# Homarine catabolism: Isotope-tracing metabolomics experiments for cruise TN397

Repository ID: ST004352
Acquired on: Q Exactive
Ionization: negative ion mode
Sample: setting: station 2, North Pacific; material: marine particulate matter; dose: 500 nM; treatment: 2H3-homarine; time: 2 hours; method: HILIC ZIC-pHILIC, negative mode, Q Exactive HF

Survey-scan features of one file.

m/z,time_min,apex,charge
83.0432,4.07,7.4e4,-
238.1277,4.09,4.6e4,-
94.0035,4.11,4.6e4,-
226.9616,4.14,4.6e4,-
76.9688,4.15,5.1e5,-
213.0733,4.17,1.2e5,-
61.0269,4.17,1.1e5,-
115.0753,4.18,3.8e5,-
316.7392,4.18,7.3e4,-
248.9004,4.18,4.3e4,-
122.0348,4.20,4.2e5,-
117.0194,4.20,1.1e5,-
78.9177,4.20,4.5e4,-
283.2643,4.21,5.4e5,-
95.9790,4.21,4.3e5,-
63.9994,4.21,1.0e5,-
115.0290,4.21,7.0e4,-
123.8968,4.21,4.2e4,-
209.9486,4.23,3.2e5,-
146.9650,4.23,1.8e5,-
256.2363,4.23,1.5e5,-
293.1762,4.23,7.9e4,-
211.9461,4.23,5.8e4,-
188.9047,4.23,5.6e4,-
61.9615,4.24,2.5e5,-
62.0123,4.24,1.3e5,-
248.7665,4.24,1.1e5,-
62.0132,4.24,1.0e5,-
211.9121,4.24,7.6e4,-
249.1772,4.24,6.1e4,-
111.0552,4.26,4.1e5,-
117.0447,4.26,7.3e4,-
137.0710,4.26,5.0e4,-
61.0035,4.27,9.2e4,-
112.0392,4.27,5.4e4,-
122.0349,4.29,5.6e5,-
69.0082,4.29,3.4e5,-
84.0191,4.29,2.6e5,-
104.0243,4.29,2.0e5,-
160.0620,4.29,1.6e5,-
94.0399,4.29,1.4e5,-
79.0289,4.29,1.2e5,-
80.0242,4.29,1.0e5,-
204.0885,4.29,1.0e5,-
85.0395,4.29,1.0e5,-
143.0354,4.29,8.2e4,-
201.0776,4.29,7.4e4,-
125.0710,4.29,7.2e4,-
119.0353,4.29,6.8e4,-
157.0114,4.31,5.3e4,-
61.0053,4.32,7.8e4,-
226.9570,4.32,5.6e4,-
62.9842,4.35,1.6e5,-
203.0932,4.35,5.6e4,-
273.0765,4.37,9.8e4,-
213.0885,4.37,8.3e4,-
116.9333,4.38,7.6e4,-
61.9783,4.38,6.0e4,-
261.1093,4.40,5.2e4,-
249.0452,4.40,4.4e4,-
238.1277,4.43,5.6e4,-
158.0716,4.44,1.1e5,-
114.0549,4.44,5.4e4,-
131.0604,4.44,4.0e4,-
158.0545,4.44,3.9e4,-
117.0909,4.46,7.9e4,-
201.0888,4.46,6.9e4,-
61.0368,4.47,6.6e4,-
136.9474,4.47,4.5e4,-
110.0712,4.47,4.1e4,-
214.0799,4.49,7.7e4,-
235.9533,4.49,7.4e4,-
222.9695,4.49,5.9e4,-
473.2825,4.49,4.8e4,-
228.0889,4.49,3.9e4,-
115.0057,4.50,4.1e4,-
150.0299,4.54,5.0e4,-
213.0890,4.55,8.9e4,-
117.0196,4.55,8.8e4,-
80.0242,4.55,6.9e4,-
189.0887,4.55,4.8e4,-
187.0730,4.55,4.7e4,-
91.0209,4.57,3.4e5,-
249.0979,4.57,1.3e5,-
188.0571,4.58,5.4e4,-
124.0587,4.58,5.0e4,-
228.0696,4.58,3.9e4,-
76.9688,4.60,5.8e5,-
213.0734,4.60,9.3e4,-
61.0032,4.61,1.0e5,-
151.0391,4.63,3.8e4,-
61.0267,4.64,1.0e5,-
137.9395,4.67,3.9e5,-
61.0269,4.67,1.0e5,-
176.0822,4.67,9.5e4,-
228.0886,4.67,6.6e4,-
221.1544,4.67,6.6e4,-
182.0466,4.67,4.8e4,-
213.0891,4.70,1.0e5,-
214.0797,4.70,7.6e4,-
